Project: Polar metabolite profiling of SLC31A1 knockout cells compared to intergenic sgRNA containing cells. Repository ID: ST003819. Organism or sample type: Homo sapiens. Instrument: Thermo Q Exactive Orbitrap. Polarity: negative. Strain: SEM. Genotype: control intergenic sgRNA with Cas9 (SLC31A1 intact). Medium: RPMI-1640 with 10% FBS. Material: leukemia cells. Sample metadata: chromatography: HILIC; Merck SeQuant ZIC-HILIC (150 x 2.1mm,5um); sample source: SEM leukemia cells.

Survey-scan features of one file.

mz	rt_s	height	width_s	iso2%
110.991	261	6.3e7	17	-
192.979	261	1.6e6	16	-
106.996	262	6.1e6	17	-
226.009	262	4.0e6	8	-
219.982	262	1.6e6	16	-
258.091	263	7.6e6	16	-
111.009	263	1.7e6	20	-
259.963	263	1.6e6	14	-
306.839	263	1.5e6	8	-
220.974	264	1.6e6	7	-
394.930	265	5.5e6	15	-
229.959	265	4.8e6	9	-
286.971	265	1.5e6	7	-
140.982	266	1.6e7	24	-
154.985	266	7.7e6	31	-
261.989	266	2.1e6	30	-
226.009	268	4.6e6	8	-
123.986	268	3.7e6	67	-
138.991	269	2.6e6	17	-
88.105	269	1.7e6	20	-
243.985	270	2.7e6	63	-
200.983	270	2.4e6	13	-
155.976	271	3.7e6	32	-
152.984	271	2.7e6	49	-
195.004	271	1.8e6	9	-
153.988	272	3.2e6	29	-
215.987	272	1.7e6	9	-
87.885	273	2.0e7	25	-
204.979	273	1.0e7	71	-
153.993	273	8.7e6	26	-
122.991	274	4.8e7	37	-
106.996	274	5.2e6	13	-
138.991	274	2.9e6	17	-
236.968	274	1.9e6	10	-
108.003	274	1.7e6	25	-
167.988	274	1.7e6	17	-
257.992	276	1.9e7	62	-
258.977	276	9.1e6	30	-
258.000	276	8.5e6	76	-
168.045	276	3.2e6	55	-
353.974	276	2.0e6	29	-
147.015	276	1.9e6	11	-
153.946	276	1.6e6	33	-
257.872	277	9.1e6	16	-
135.986	277	8.5e6	84	-
394.759	277	6.4e6	16	-
261.974	278	4.8e6	43	-
307.128	278	2.4e6	33	-
345.001	278	1.7e6	10	-
138.020	279	2.8e7	40	-
241.974	279	3.0e6	14	-
88.106	279	2.7e6	71	-
208.974	279	2.5e6	59	-
178.987	279	1.9e6	35	-
352.971	280	1.3e7	76	-
171.015	280	8.6e6	53	-
258.087	280	5.9e6	10	-
174.984	280	5.3e6	20	-
228.996	280	4.3e6	43	-
395.166	280	3.8e6	9	-
87.885	281	2.4e7	8	-
305.970	281	6.3e6	43	-
112.987	281	4.5e6	46	-
140.990	281	2.1e6	29	-
122.991	283	5.4e7	34	-
154.985	283	8.0e6	40	-
156.001	283	2.6e6	36	-
138.942	283	1.8e6	26	-
111.994	284	5.6e6	76	-
352.981	284	3.2e6	53	-
106.996	285	5.1e6	8	-
257.959	285	4.5e6	22	-
214.995	285	2.8e6	70	-
257.938	285	2.3e6	26	-
205.982	285	2.1e6	7	-
227.005	286	2.0e7	74	-
201.992	286	1.1e7	71	-
228.978	286	9.4e6	72	-
151.981	286	8.7e6	47	-
197.481	286	2.6e6	10	-
350.964	286	2.4e6	22	-
257.981	287	3.1e9	76	-
259.977	287	2.7e8	76	-
229.986	287	2.4e8	75	-
231.990	287	2.9e7	74	-
216.979	287	1.4e7	71	-
244.973	287	1.2e7	67	-
189.979	287	2.9e6	24	-
87.885	288	2.5e7	9	-
87.884	288	8.9e6	23	-
226.009	288	5.2e6	28	-
214.987	288	4.7e6	72	-
234.985	288	4.3e6	29	-
273.984	288	2.2e6	32	-
242.982	289	2.1e7	72	-
274.980	289	1.1e7	62	-
189.992	289	7.3e6	69	-
106.996	289	5.4e6	5	-
215.987	289	2.8e6	12	-
176.984	289	2.7e6	44	-
228.008	289	2.2e6	39	-
138.986	291	4.2e8	75	-
152.989	291	1.7e8	86	-
110.991	291	7.4e7	23	-
230.990	291	3.1e7	75	-
245.981	291	2.2e7	74	-
351.979	291	2.1e7	76	-
198.990	291	1.2e7	76	-
304.978	291	8.3e6	68	-
257.868	291	6.5e6	8	-
277.975	291	6.4e6	69	-
139.985	291	4.0e6	62	-
197.977	291	2.0e6	18	-
141.985	291	2.0e6	18	-
231.982	292	2.1e7	72	-
230.982	292	1.1e7	64	-
262.983	292	3.4e6	20	-
307.000	292	3.3e6	51	-
232.974	293	4.3e7	74	-
306.971	293	5.5e6	24	-
134.007	293	4.7e6	68	-
174.002	293	4.2e6	48	-
812.923	293	2.3e6	7	-
306.840	293	2.2e6	15	-
175.975	293	2.0e6	13	-
147.020	293	2.0e6	9	-
153.946	293	2.0e6	49	-
199.982	294	6.8e6	71	-
395.168	294	6.3e6	15	-
225.997	294	5.1e6	25	-
207.982	294	4.0e6	37	-
124.987	294	3.3e6	57	-
147.015	294	2.0e6	40	-
199.010	295	2.1e7	71	-
257.963	295	8.8e6	74	-
258.095	295	7.4e6	14	-
164.018	295	3.8e6	57	-
306.844	295	2.5e6	71	-
138.968	295	2.1e6	43	-
307.132	295	1.9e6	5	-
618.957	295	1.7e6	13	-
260.980	296	3.9e7	72	-
309.984	296	1.0e7	67	-
303.974	298	5.3e7	76	-
236.968	298	2.7e6	33	-
198.014	298	2.2e6	43	-
156.996	298	1.7e6	46	-
154.981	298	1.7e6	9	-
177.002	299	1.6e6	16	-
110.991	300	7.1e7	20	-
200.018	300	2.7e7	74	7
257.970	300	2.0e7	74	-
185.969	300	6.4e6	79	-
256.973	300	5.5e6	59	-
198.002	300	4.9e6	24	-
232.986	300	4.7e6	9	-
177.979	300	4.3e6	66	-
184.023	300	2.9e6	70	-
350.975	301	1.4e8	76	-
205.987	301	3.2e7	74	-
94.996	301	4.0e6	51	-
395.181	301	3.4e6	11	-
220.974	301	2.3e6	13	-
140.050	301	1.9e6	11	-
394.944	302	1.8e7	66	-
306.971	302	6.8e6	25	-
138.942	302	2.1e6	22	-
155.993	303	2.2e7	69	-
307.128	303	2.3e6	39	-
215.987	303	2.2e6	5	-
244.007	303	2.2e6	8	-
154.048	303	2.2e6	75	-
192.979	303	1.6e6	13	-
261.981	304	2.6e7	72	-
162.002	304	7.5e6	68	-
234.969	304	5.1e6	68	-
139.023	304	3.2e6	61	-
88.218	304	1.6e6	15	-
258.985	306	4.3e8	75	-
169.992	306	1.4e8	77	-
273.976	306	6.7e7	75	-
275.979	306	5.8e7	75	-
87.885	306	3.1e7	20	-
139.989	306	3.1e7	74	-
196.979	306	1.8e7	75	-
217.986	306	1.5e7	72	-
308.990	306	1.1e7	68	-
201.002	306	7.6e6	47	-
154.996	306	4.3e6	56	-
82.996	306	3.1e6	14	-
219.983	306	1.9e6	6	-
306.985	307	8.1e8	76	-
197.987	307	1.4e8	76	-
212.984	307	8.7e6	68	-
175.010	307	7.1e6	72	-
277.990	307	6.2e6	46	-
173.007	307	4.6e6	48	-
261.974	307	4.4e6	14	-
212.018	307	2.9e6	63	-
213.992	308	1.9e7	75	-
123.999	308	1.3e7	62	-
107.991	308	7.2e6	106	-
135.986	308	7.1e6	23	-
278.983	308	6.4e6	30	-
141.985	308	2.4e6	16	-
153.997	309	4.7e8	77	-
168.984	309	1.7e7	95	-
394.986	309	1.5e7	57	-
395.173	309	7.8e6	31	-
398.956	309	5.7e6	63	-
258.007	309	3.0e6	28	-
189.979	309	2.9e6	31	-
310.977	309	2.5e6	52	-
308.981	310	7.7e7	72	-
233.981	310	3.0e7	74	-
260.987	310	2.5e7	75	-
260.969	310	3.4e6	20	-
246.985	310	2.8e6	68	-
218.990	310	2.6e6	64	-
110.993	310	2.1e6	14	-
217.982	310	2.0e6	64	-
188.984	311	4.5e6	43	-
395.015	311	3.6e6	11	-
172.023	312	1.1e7	70	-
394.751	312	7.4e6	29	-
277.996	312	4.9e6	82	-
88.107	312	4.0e6	43	-
791.003	312	3.2e6	11	-
243.990	312	3.1e6	57	-
197.481	312	2.1e6	9	-
205.982	312	1.9e6	7	-
138.020	314	3.0e7	39	-
153.992	314	1.1e7	49	-
153.993	314	1.1e7	30	-
306.967	314	7.4e6	57	-
152.984	314	4.1e6	31	-
152.985	314	3.8e6	21	-
154.993	314	2.8e6	25	-
394.965	315	3.2e9	80	-
790.942	315	7.2e8	61	22
276.987	315	5.8e7	71	-
171.988	315	7.1e6	70	-
98.743	315	6.6e6	80	-
321.985	315	6.1e6	64	-
205.974	315	4.1e6	59	-
259.970	315	3.8e6	71	-
154.003	315	2.9e6	62	-
88.108	315	2.8e6	40	-
156.001	315	2.4e6	15	-
397.963	316	4.5e7	79	-
87.885	316	3.4e7	15	-
87.997	316	1.1e7	54	-
258.095	316	6.6e6	13	-
262.988	316	5.0e6	46	-
197.737	316	1.7e6	24	-
309.993	316	1.7e6	11	-
126.968	316	1.6e6	14	-
257.996	317	2.2e7	75	-
394.992	317	2.0e7	80	-
301.011	317	7.8e6	62	-
307.004	317	5.5e6	74	-
206.990	317	4.6e6	66	-
226.009	317	4.4e6	16	-
201.996	317	2.2e6	29	-
110.991	318	7.6e7	6	-
122.991	318	4.5e7	13	-
203.995	318	9.8e6	74	-
394.930	318	9.1e6	20	-
215.995	318	7.9e6	67	-
106.996	318	5.9e6	8	-
350.964	318	2.5e6	21	-
151.994	318	2.2e6	14	-
259.984	319	3.4e8	76	-
396.960	319	2.6e8	80	-
307.989	319	1.1e8	72	-
260.992	319	5.3e7	71	-
140.982	319	2.1e7	53	-
275.972	319	7.2e6	69	-
395.179	319	6.0e6	10	-
791.018	319	5.0e6	54	-
258.004	319	5.0e6	32	-
202.987	319	3.9e6	56	-
235.977	319	3.3e6	68	-
200.013	319	3.1e6	21	-
108.003	319	2.1e6	32	-
263.971	319	1.9e6	9	-
76.748	319	1.8e6	72	-
230.995	319	1.7e6	11	-
151.981	320	9.7e6	28	-
232.993	320	4.0e6	64	-
94.996	320	3.0e6	17	-
394.743	320	2.7e6	8	-
138.980	320	2.6e6	11	-
247.977	320	2.5e6	63	-
156.996	320	2.5e6	20	-
200.984	320	1.8e6	23	-
184.961	320	1.8e6	15	-
192.979	320	1.7e6	8	-
138.968	320	1.7e6	15	-
78.906	320	1.7e6	71	-
353.974	322	2.3e6	22	-
176.018	322	2.1e6	9	-
151.981	324	6.7e6	6	-
110.991	325	6.9e7	8	-
214.009	325	1.9e6	15	-
126.986	326	3.6e6	14	-
275.013	327	9.6e7	14	5
228.012	327	5.4e7	10	5
269.039	327	2.4e7	10	6
272.002	327	1.7e7	10	-
319.003	327	3.0e6	12	-
199.022	327	2.5e6	8	-
246.023	327	1.8e6	9	-
362.993	329	6.8e7	13	2
758.971	329	3.6e7	13	19
245.015	329	7.6e6	13	-
198.014	329	5.2e6	12	-
217.020	329	4.7e6	14	-
229.035	329	4.0e6	10	-
726.996	329	4.0e6	8	-
187.022	329	2.1e6	10	-
181.992	333	4.0e6	60	-
426.937	334	4.3e6	39	-
394.763	334	2.4e6	5	-
395.173	335	3.1e6	6	-
130.087	337	3.3e6	14	-
137.104	338	3.1e6	13	-
89.024	341	9.5e6	6	-
138.020	341	6.6e6	27	-
394.757	345	3.0e6	38	-
89.024	346	1.4e7	15	-
94.980	346	5.5e6	52	-
138.002	346	3.6e6	56	-
139.989	346	2.7e6	12	-
395.181	346	1.9e6	14	-
395.007	346	1.7e6	37	-
378.970	347	2.3e6	70	-
395.173	352	2.4e6	8	-
394.750	352	1.7e6	8	-
379.978	360	2.5e6	70	-
812.923	360	2.4e6	76	-
130.087	361	3.6e6	14	-
137.104	361	2.7e6	15	-
395.167	361	1.6e6	9	-
123.999	377	2.2e6	9	-
148.994	378	1.6e6	5	-
123.999	386	2.6e6	5	-
94.980	391	1.9e6	14	-
148.994	398	1.6e6	15	-
147.030	407	1.8e6	3	-
75.009	408	2.3e6	10	-
87.009	408	2.2e6	3	-
128.035	409	1.3e7	8	-
752.976	409	1.5e6	7	17
364.991	411	3.0e8	8	9
173.009	411	4.0e7	9	1
321.001	411	1.0e7	7	9
120.999	411	6.5e6	8	4
165.996	411	4.8e6	8	5
229.035	411	4.1e6	9	-
111.009	411	3.4e6	9	-
730.992	411	2.8e6	7	20
760.969	411	2.5e6	8	21
263.041	411	2.2e6	8	-
274.000	412	1.4e7	8	9
123.999	412	5.8e6	10	-
230.010	412	4.2e6	8	9
146.046	412	3.2e6	8	-
94.980	412	3.1e6	5	-
129.019	412	2.6e6	9	-
119.035	412	2.0e6	3	-
241.020	412	2.0e6	8	-
147.030	413	1.6e7	8	1
87.009	413	6.1e6	7	-
139.999	414	1.9e6	7	-
335.062	416	2.4e6	16	-
89.024	417	3.1e6	8	-
625.951	419	2.0e6	82	-
75.009	423	9.5e6	5	1
556.982	423	3.5e6	15	11
593.959	424	2.1e6	17	-
161.009	426	2.2e7	10	1
99.009	426	1.2e7	10	1
126.905	426	5.7e6	7	-
331.011	426	3.3e6	8	-
159.011	426	2.0e6	7	-
71.014	426	1.5e6	7	-
323.026	427	2.7e6	8	-
197.046	429	2.0e6	12	-
122.085	430	1.6e6	9	-
191.020	436	2.7e6	12	-
129.019	438	2.1e6	12	-
233.030	439	3.5e6	12	-
114.056	442	5.1e6	6	-
333.019	443	9.9e6	14	5
242.028	443	1.6e6	14	-
289.029	444	6.4e6	15	5
458.902	445	2.0e6	66	-
305.051	446	3.8e6	13	3
105.019	452	2.8e6	3	-
